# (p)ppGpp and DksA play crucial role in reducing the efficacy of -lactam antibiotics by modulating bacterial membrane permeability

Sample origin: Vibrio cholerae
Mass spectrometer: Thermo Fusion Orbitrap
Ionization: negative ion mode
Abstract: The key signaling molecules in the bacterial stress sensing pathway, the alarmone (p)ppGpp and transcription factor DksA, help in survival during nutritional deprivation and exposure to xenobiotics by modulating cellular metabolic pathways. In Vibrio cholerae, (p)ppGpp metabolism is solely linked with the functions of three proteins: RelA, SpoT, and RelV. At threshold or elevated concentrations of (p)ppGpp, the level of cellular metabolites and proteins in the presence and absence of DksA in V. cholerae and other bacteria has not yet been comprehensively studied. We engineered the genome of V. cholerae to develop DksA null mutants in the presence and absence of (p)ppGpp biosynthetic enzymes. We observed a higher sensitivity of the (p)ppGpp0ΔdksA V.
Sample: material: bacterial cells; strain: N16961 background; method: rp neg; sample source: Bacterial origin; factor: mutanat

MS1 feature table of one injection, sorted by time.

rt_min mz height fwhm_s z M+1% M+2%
9.53 481.0291 2.7e4 53 - - -
9.53 461.0039 2.6e4 48 - - -
9.53 366.9993 2.6e4 43 - - -
9.53 389.0054 2.0e4 20 - - -
9.53 489.0352 1.5e4 16 - - -
9.56 450.9824 3.0e4 45 - - -
9.56 521.0050 2.9e4 57 - - -
9.56 565.0478 2.8e4 46 - - -
9.56 518.9897 2.8e4 53 - - -
9.56 404.9966 2.6e4 43 - - -
9.56 387.0060 2.5e4 37 - - -
9.56 412.9854 2.3e4 50 - - -
9.56 395.0135 1.9e4 75 - - -
9.56 561.0363 1.9e4 55 - - -
9.56 541.0301 1.9e4 45 - - -
9.56 378.9826 1.9e4 21 - - -
9.56 567.0266 1.8e4 48 - - -
9.56 463.0190 1.8e4 20 - - -
9.56 433.0278 1.6e4 25 - - -
9.56 525.0354 1.4e4 30 - - -
9.59 493.0102 3.2e4 45 - - -
9.59 439.0011 3.1e4 62 - - -
9.59 497.0043 3.1e4 52 - - -
9.59 471.0079 3.0e4 59 - - -
9.59 514.9950 2.8e4 52 - - -
9.59 629.0239 2.6e4 48 - - -
9.59 485.0240 2.6e4 53 - - -
9.59 479.0135 2.5e4 53 - - -
9.59 444.9915 2.5e4 41 - - -
9.59 513.0353 2.5e4 46 - - -
9.59 384.9901 2.5e4 41 - - -
9.59 439.0189 2.4e4 34 - - -
9.59 475.0196 2.3e4 57 - - -
9.59 438.9825 2.2e4 48 - - -
9.59 595.0385 2.2e4 48 - - -
9.59 507.0258 2.1e4 46 - - -
9.59 486.9836 2.0e4 50 - - -
9.59 517.0299 2.0e4 50 - - -
9.59 407.0140 1.9e4 48 - - -
9.59 160.8419 1.9e4 39 - - -
9.59 442.9954 1.8e4 70 - - -
9.59 441.0163 1.8e4 29 - - -
9.59 643.0393 1.8e4 34 - - -
9.59 499.0397 1.7e4 23 - - -
9.59 413.0214 1.7e4 21 - - -
9.59 473.0229 1.7e4 30 - - -
9.59 631.0023 1.6e4 55 - - -
9.59 645.0179 1.6e4 48 - - -
9.59 577.0312 1.6e4 73 - - -
9.59 498.9839 1.5e4 34 - - -
9.59 593.0424 1.5e4 36 - - -
9.59 180.8996 1.4e4 14 - - -
9.62 488.9983 3.1e4 52 - - -
9.62 550.9957 3.0e4 55 - - -
9.62 511.0198 2.8e4 43 - - -
9.62 545.0046 2.8e4 59 - - -
9.62 503.0144 2.7e4 53 - - -
9.62 427.0008 2.4e4 46 - - -
9.62 495.0076 2.3e4 68 - - -
9.62 459.0072 2.2e4 41 - - -
9.62 491.0135 2.2e4 50 - - -
9.62 599.0334 2.0e4 39 - - -
9.62 611.0332 1.9e4 52 - - -
9.62 162.8390 1.8e4 39 - - -
9.62 523.0195 1.7e4 29 - - -
9.62 493.0292 1.6e4 50 - - -
9.62 336.9730 1.6e4 20 - - -
9.62 509.0235 1.6e4 64 - - -
9.62 527.0509 1.4e4 14 - - -
9.65 701.0231 3.3e4 39 - - -
9.65 449.0030 3.2e4 32 - - -
9.65 561.0169 3.1e4 39 - - -
9.65 647.0145 3.1e4 45 - - -
9.65 413.0026 2.8e4 30 - - -
9.65 348.9901 2.7e4 18 - - -
9.65 711.0272 2.6e4 32 - - -
9.65 456.9917 2.6e4 53 - - -
9.65 543.0263 2.4e4 48 - - -
9.65 665.0052 2.4e4 48 - - -
9.65 431.0123 2.4e4 37 - - -
9.65 476.9979 2.4e4 59 - - -
9.65 597.0541 2.3e4 41 - - -
9.65 478.9945 2.2e4 52 - - -
9.65 476.9795 2.2e4 39 - - -
9.65 320.9779 2.2e4 14 - - -
9.65 729.0177 1.9e4 41 - - -
9.65 568.9870 1.9e4 48 - - -
9.65 627.0082 1.9e4 46 - - -
9.65 547.0573 1.8e4 39 - - -
9.65 483.0267 1.7e4 64 - - -
9.65 675.0456 1.6e4 30 - - -
9.65 661.0663 1.4e4 23 - - -
9.68 482.9886 3.2e4 45 - - -
9.68 563.0321 3.2e4 45 - - -
9.68 451.0185 2.6e4 30 - - -
9.68 535.0206 2.4e4 59 - - -
9.68 414.9817 2.4e4 23 - - -
9.68 697.0115 2.3e4 37 - - -
9.68 559.0204 2.0e4 57 - - -
9.68 258.9161 1.9e4 470 - - -
9.71 613.0291 3.3e4 36 - - -
9.71 323.2593 3.2e4 9 - - -
9.71 457.0095 3.0e4 34 - - -
9.71 446.9879 2.4e4 39 - - -
9.71 506.9888 2.3e4 45 - - -
9.71 617.0237 2.0e4 41 - - -
9.71 471.0252 1.6e4 32 - - -
9.71 402.9808 1.5e4 29 - - -
9.74 579.0076 3.3e4 41 - - -
9.74 552.9918 3.0e4 39 - - -
9.74 475.0004 2.8e4 36 - - -
9.74 577.0112 2.7e4 52 - - -
9.74 695.0324 2.6e4 39 - - -
9.74 509.0042 2.4e4 46 - - -
9.74 532.9858 2.2e4 45 - - -
9.74 661.0301 2.2e4 36 - - -
9.74 595.0021 2.2e4 45 - - -
9.74 425.0045 2.2e4 62 - - -
9.74 647.0507 2.1e4 34 - - -
9.74 557.0232 2.1e4 43 - - -
9.74 501.0168 2.1e4 59 - - -
9.74 625.0291 2.0e4 36 - - -
9.74 545.0416 2.0e4 50 - - -
9.74 641.0236 1.9e4 43 - - -
9.74 627.0447 1.8e4 37 - - -
9.74 477.0170 1.8e4 70 - - -
9.74 539.0326 1.6e4 32 - - -
9.74 661.4646 1.6e4 18 - - -
9.74 673.0303 1.6e4 25 - - -
9.74 580.9868 1.6e4 41 - - -
9.74 685.0114 1.5e4 14 - - -
9.74 581.0426 1.4e4 27 - - -
9.74 729.0547 1.3e4 18 - - -
9.74 579.0635 1.3e4 14 - - -
9.77 632.9988 2.7e4 39 - - -
9.77 649.0106 2.7e4 46 - - -
9.77 600.9928 2.5e4 45 - - -
9.77 513.0175 2.5e4 80 - - -
9.77 679.0208 2.4e4 34 - - -
9.77 553.0113 2.4e4 53 - - -
9.77 527.0139 2.3e4 64 - - -
9.77 489.0159 2.2e4 36 - - -
9.77 635.0145 2.1e4 46 - - -
9.77 488.9795 1.9e4 41 - - -
9.77 575.0147 1.9e4 68 - - -
9.77 679.0570 1.9e4 36 - - -
9.77 398.9871 1.7e4 14 - - -
9.77 623.0137 1.5e4 36 - - -
9.77 677.0050 1.5e4 39 - - -
9.77 247.0005 1.4e4 14 - - -
9.77 418.9763 1.3e4 25 - - -
9.80 596.9981 3.2e4 36 - - -
9.80 531.0072 3.1e4 45 - - -
9.80 663.0262 3.0e4 37 - - -
9.80 697.0477 3.0e4 30 - - -
9.80 533.0221 2.9e4 34 - - -
9.80 585.0175 2.6e4 45 - - -
9.80 525.0166 2.5e4 48 - - -
9.80 430.9953 2.5e4 71 - - -
9.80 520.9857 2.4e4 45 - - -
9.80 512.9982 2.3e4 62 - - -
9.80 645.0355 2.3e4 36 - - -
9.80 422.9875 2.3e4 41 - - -
9.80 643.0200 2.1e4 41 - - -
9.80 589.0292 2.1e4 39 - - -
9.80 500.9795 2.0e4 34 - - -
9.80 659.0512 2.0e4 32 - - -
9.80 521.0230 1.9e4 43 - - -
9.80 556.9865 1.8e4 32 - - -
9.80 591.0264 1.8e4 53 - - -
9.80 657.0358 1.8e4 36 - - -
9.80 659.0144 1.8e4 45 - - -
9.80 613.0122 1.8e4 70 - - -
9.80 495.0271 1.7e4 77 - - -
9.80 620.9984 1.7e4 39 - - -
9.80 640.9862 1.6e4 30 - - -
9.80 646.9955 1.6e4 36 - - -
9.80 612.9930 1.6e4 34 - - -
9.80 627.0277 1.6e4 66 - - -
9.80 727.0389 1.5e4 32 - - -
9.80 474.9821 1.5e4 34 - - -
9.80 496.9849 1.4e4 30 - - -
9.80 691.0209 1.4e4 36 - - -
9.80 607.0390 1.3e4 21 - - -
9.80 746.4530 1.3e4 14 - - -
9.80 223.0000 1.3e4 36 - - -
9.83 687.0075 3.1e4 39 - - -
9.83 665.0416 2.9e4 36 - - -
9.83 466.9937 2.8e4 34 - - -
9.83 434.9872 2.7e4 37 - - -
9.83 538.9956 2.5e4 48 - - -
9.83 499.0024 2.5e4 89 - - -
9.83 558.9827 2.4e4 43 - - -
9.83 715.0388 2.4e4 39 - - -
9.83 526.9950 2.4e4 39 - - -
9.83 541.0107 2.3e4 41 - - -
9.83 494.9885 2.1e4 46 - - -
9.83 699.0074 2.0e4 37 - - -
9.83 516.9929 1.9e4 86 - - -
9.83 609.0172 1.9e4 52 - - -
